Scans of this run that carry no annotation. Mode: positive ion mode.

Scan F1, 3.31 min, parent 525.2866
211.102/41,265.141/44,267.152/136,281.106/43,281.137/122,283.145/207,317.139/45,337.101/128,338.105/69,525.286/1000

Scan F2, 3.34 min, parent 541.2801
181.049/160,187.049/77,253.091/87,267.158/69,297.171/86,311.069/130,479.191/98,507.495/69,523.272/458,541.279/1000

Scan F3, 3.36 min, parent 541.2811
181.052/110,234.095/96,281.135/190,284.150/101,481.254/103,497.221/101,523.267/392,524.272/101,539.257/148,541.280/1000

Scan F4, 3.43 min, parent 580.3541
87.043/81,167.069/138,207.098/135,265.139/308,267.121/88,267.156/374,268.163/131,337.103/1000,338.103/219,387.138/100

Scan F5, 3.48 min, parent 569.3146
163.073/22,181.047/62,219.101/33,249.109/101,252.131/35,253.141/27,325.198/34,337.102/36,365.131/54,569.312/1000

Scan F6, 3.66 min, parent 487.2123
181.051/53,182.050/31,215.057/29,237.095/37,267.156/81,289.116/36,301.131/40,335.093/164,355.173/41,487.213/1000

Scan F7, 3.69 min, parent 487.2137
181.047/229,204.069/90,247.084/94,267.158/114,275.084/75,289.094/85,301.135/121,309.098/70,335.095/138,487.214/1000

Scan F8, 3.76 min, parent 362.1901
105.033/751,106.034/91,133.085/108,153.094/119,163.073/1000,181.047/320,215.025/262,256.049/150,291.156/109,319.050/117

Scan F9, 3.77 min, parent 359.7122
105.032/1000,134.993/116,137.099/94,161.018/100,163.075/995,178.028/134,181.045/250,215.020/181,227.059/133,233.070/118

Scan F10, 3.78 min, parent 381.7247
123.081/522,177.110/1000,207.092/465,218.101/840,251.122/511,263.116/391,277.096/524,283.174/391,379.177/473,379.204/406

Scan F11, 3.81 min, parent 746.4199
337.105/146,355.208/84,361.067/84,378.151/92,425.063/79,427.255/84,452.200/108,585.560/95,603.195/113,746.428/1000

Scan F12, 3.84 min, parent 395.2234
81.070/586,85.029/504,133.085/1000,167.070/695,215.019/724,221.063/614,233.076/774,281.124/871,319.091/566,393.186/653

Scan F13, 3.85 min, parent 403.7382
89.060/245,133.085/589,167.067/316,177.111/247,218.094/278,233.080/231,272.148/1000,310.092/194,330.105/255,384.151/344

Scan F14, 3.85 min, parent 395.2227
89.060/579,148.030/554,174.079/465,215.019/1000,223.090/567,281.122/684,282.113/614,307.138/627,379.202/503,393.198/723

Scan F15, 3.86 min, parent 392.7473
89.059/504,133.086/1000,167.031/552,193.083/396,197.079/407,199.056/468,223.029/565,237.048/510,251.124/421,321.127/429

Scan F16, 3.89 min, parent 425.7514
89.059/276,133.086/1000,166.094/113,177.111/237,181.080/109,195.120/145,221.134/141,223.093/124,375.203/121,403.203/142

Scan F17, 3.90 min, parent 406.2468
89.058/95,133.087/105,214.974/52,272.149/1000,273.154/224,274.154/69,300.056/54,327.097/52,403.210/51,404.190/62

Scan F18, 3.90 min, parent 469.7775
133.086/949,177.112/1000,195.122/325,225.144/474,265.148/535,267.153/305,297.128/310,467.187/301,467.260/412,468.241/327

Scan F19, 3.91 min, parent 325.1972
108.091/93,137.021/106,172.995/93,187.067/101,215.026/88,222.010/108,233.076/102,277.091/100,323.188/247,325.195/1000

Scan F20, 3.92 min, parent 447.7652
102.067/388,133.088/1000,177.112/694,208.071/409,225.090/445,247.092/496,261.111/445,263.059/437,283.171/581,325.109/486

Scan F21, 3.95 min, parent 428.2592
89.059/302,229.089/314,232.070/1000,238.140/154,239.123/235,245.071/204,248.111/160,261.039/327,263.081/743,425.252/186

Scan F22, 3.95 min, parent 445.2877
133.085/255,158.996/110,177.005/91,177.111/141,185.048/104,245.068/111,259.091/415,263.079/150,268.095/1000,291.090/144

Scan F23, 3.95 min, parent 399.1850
191.074/133,193.070/263,211.087/514,229.092/1000,230.093/231,231.089/130,247.102/965,248.103/154,381.175/165,399.182/161

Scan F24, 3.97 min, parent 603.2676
107.050/33,227.058/196,245.066/326,263.079/703,264.082/110,281.091/86,365.129/58,415.163/1000,416.166/164,433.174/84

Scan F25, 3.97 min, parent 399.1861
191.074/101,193.069/193,211.089/440,229.092/1000,230.094/246,231.090/128,247.101/809,248.106/175,249.096/93,399.182/121

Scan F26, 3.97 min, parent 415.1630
107.049/136,191.033/72,209.046/170,227.057/775,229.087/76,245.068/1000,246.077/119,263.080/646,264.085/80,281.089/96

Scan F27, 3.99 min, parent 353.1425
98.975/158,107.049/1000,158.998/200,177.005/144,178.068/136,268.093/240,291.091/230,309.100/264,351.175/857,351.209/519

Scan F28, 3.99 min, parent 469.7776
133.085/1000,166.087/264,177.111/487,245.074/236,247.107/230,259.090/276,261.110/412,262.116/229,283.173/359,467.253/483

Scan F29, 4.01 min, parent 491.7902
89.060/390,107.051/195,133.087/1000,166.088/170,177.110/522,191.109/176,221.137/237,281.151/132,283.177/149,297.144/172

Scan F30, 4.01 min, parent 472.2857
99.047/280,124.081/306,133.087/567,177.111/340,221.138/277,233.076/305,261.104/1000,263.123/805,283.085/347,319.109/330

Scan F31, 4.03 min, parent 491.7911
107.048/449,133.065/668,133.086/737,177.112/449,233.075/1000,279.069/632,279.118/467,281.130/426,303.031/593,388.106/523

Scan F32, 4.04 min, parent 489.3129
133.086/324,181.049/198,233.077/920,279.071/1000,279.121/339,279.153/284,280.071/200,280.161/163,281.074/138,281.132/209

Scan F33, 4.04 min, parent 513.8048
89.059/153,133.085/690,144.078/124,166.089/197,177.112/496,221.139/144,233.078/1000,283.172/250,305.134/348,505.299/147

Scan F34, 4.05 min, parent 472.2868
107.048/151,181.045/149,233.077/614,234.078/128,259.084/161,261.110/1000,262.115/224,263.123/543,265.139/481,364.134/111

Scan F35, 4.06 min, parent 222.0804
105.034/462,147.049/76,149.059/124,163.022/71,181.033/308,182.034/81,199.044/1000,200.047/230,201.043/172,207.048/71

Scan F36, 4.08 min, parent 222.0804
105.033/563,145.013/106,149.059/130,163.024/127,181.034/297,182.037/80,199.045/1000,200.046/195,201.044/182,207.049/111

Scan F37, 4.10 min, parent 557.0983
215.021/103,233.076/81,249.043/135,267.053/411,285.063/486,347.009/641,349.166/69,365.020/1000,366.023/151,367.022/75

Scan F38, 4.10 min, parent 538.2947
133.088/90,149.058/53,177.112/62,233.076/97,325.164/65,331.031/469,332.033/51,349.040/90,535.783/58,538.295/1000

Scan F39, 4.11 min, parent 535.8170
133.084/476,149.057/311,166.090/321,177.112/490,233.077/838,283.179/522,323.144/1000,323.180/515,325.167/432,325.197/932

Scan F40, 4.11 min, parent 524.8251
133.084/208,149.058/154,181.048/1000,185.077/126,221.137/119,234.082/198,313.126/312,330.053/272,343.106/163,523.288/183

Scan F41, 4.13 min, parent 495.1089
151.039/464,160.989/209,179.000/222,181.045/141,197.011/251,215.021/875,249.041/282,267.053/790,285.064/1000,303.029/177

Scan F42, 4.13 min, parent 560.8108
133.084/258,177.113/192,233.075/759,349.161/168,349.194/215,351.179/603,351.210/218,365.018/232,366.021/264,560.810/1000

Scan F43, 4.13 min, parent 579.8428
133.085/1000,177.112/933,221.133/483,233.078/616,283.175/326,337.103/374,365.134/452,366.135/777,367.139/476,367.203/335

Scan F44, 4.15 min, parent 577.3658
89.060/43,133.086/126,177.111/165,221.141/57,233.078/102,283.174/58,365.134/1000,365.190/36,366.138/188,367.208/39

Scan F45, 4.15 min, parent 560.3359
133.084/985,177.112/776,233.076/1000,347.013/341,348.019/170,349.164/413,349.195/559,351.176/970,365.023/741,367.016/242

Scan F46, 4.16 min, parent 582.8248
133.085/431,144.078/208,166.090/140,177.112/442,188.103/174,210.118/187,283.173/176,421.157/222,579.310/191,582.826/1000

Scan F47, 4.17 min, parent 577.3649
133.087/42,175.096/32,177.114/35,233.079/55,263.097/35,337.100/115,365.134/1000,366.139/317,367.138/40,367.206/37

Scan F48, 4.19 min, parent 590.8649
133.085/1000,134.088/348,175.097/245,177.108/343,283.175/337,287.141/161,351.175/175,365.136/393,381.185/176,589.312/298

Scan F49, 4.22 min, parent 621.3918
89.061/224,133.085/1000,175.098/183,177.112/801,221.137/180,277.105/374,305.132/314,309.196/193,337.103/203,415.251/177

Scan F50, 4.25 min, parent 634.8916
133.085/1000,134.089/194,177.113/381,277.103/289,321.164/172,337.101/291,427.136/151,632.355/130,633.274/141,633.343/148

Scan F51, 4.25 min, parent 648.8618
133.084/56,149.063/37,177.112/66,221.137/45,283.178/37,337.103/1000,338.106/74,646.379/33,648.865/253

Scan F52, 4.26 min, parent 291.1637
139.059/55,175.081/130,176.080/32,191.058/78,193.091/1000,194.092/201,195.089/144,209.068/144,231.109/46,273.156/99

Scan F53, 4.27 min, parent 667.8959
89.059/258,133.087/1000,134.093/221,144.075/198,166.089/292,177.112/801,210.118/221,219.122/240,283.169/242,667.892/287

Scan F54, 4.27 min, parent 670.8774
133.083/158,177.113/133,181.048/197,221.140/96,283.172/127,343.102/101,667.902/124,668.367/76,668.396/81,670.875/1000

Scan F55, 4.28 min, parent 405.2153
155.033/63,173.049/171,191.059/292,209.069/1000,210.072/108,215.021/37,227.080/74,307.142/51

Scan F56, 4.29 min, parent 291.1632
139.062/42,157.074/66,175.080/191,177.081/43,191.058/56,193.091/1000,194.092/96,195.089/101,209.072/134,273.155/98

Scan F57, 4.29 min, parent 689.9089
89.060/217,133.087/1000,144.078/308,177.112/497,188.103/421,221.140/160,265.170/162,327.205/169,349.206/230,681.388/324

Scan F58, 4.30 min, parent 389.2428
157.071/82,175.079/106,191.055/154,193.090/1000,195.088/176,209.069/252,231.107/90,255.146/87,273.155/276,274.153/88

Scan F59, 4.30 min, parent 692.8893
89.058/110,133.086/376,177.113/158,232.124/92,351.213/148,352.210/94,613.075/92,689.910/212,690.404/143,692.891/1000

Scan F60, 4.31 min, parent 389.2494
175.080/25,181.042/20,193.092/172,199.050/21,209.069/59,215.111/28,251.075/23,273.154/54,291.162/42,389.250/1000

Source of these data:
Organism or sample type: Homo sapiens
Mass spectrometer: maXis
Study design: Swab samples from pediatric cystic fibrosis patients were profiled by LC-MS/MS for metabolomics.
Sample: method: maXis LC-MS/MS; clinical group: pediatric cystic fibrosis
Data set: Pediatric CF samples
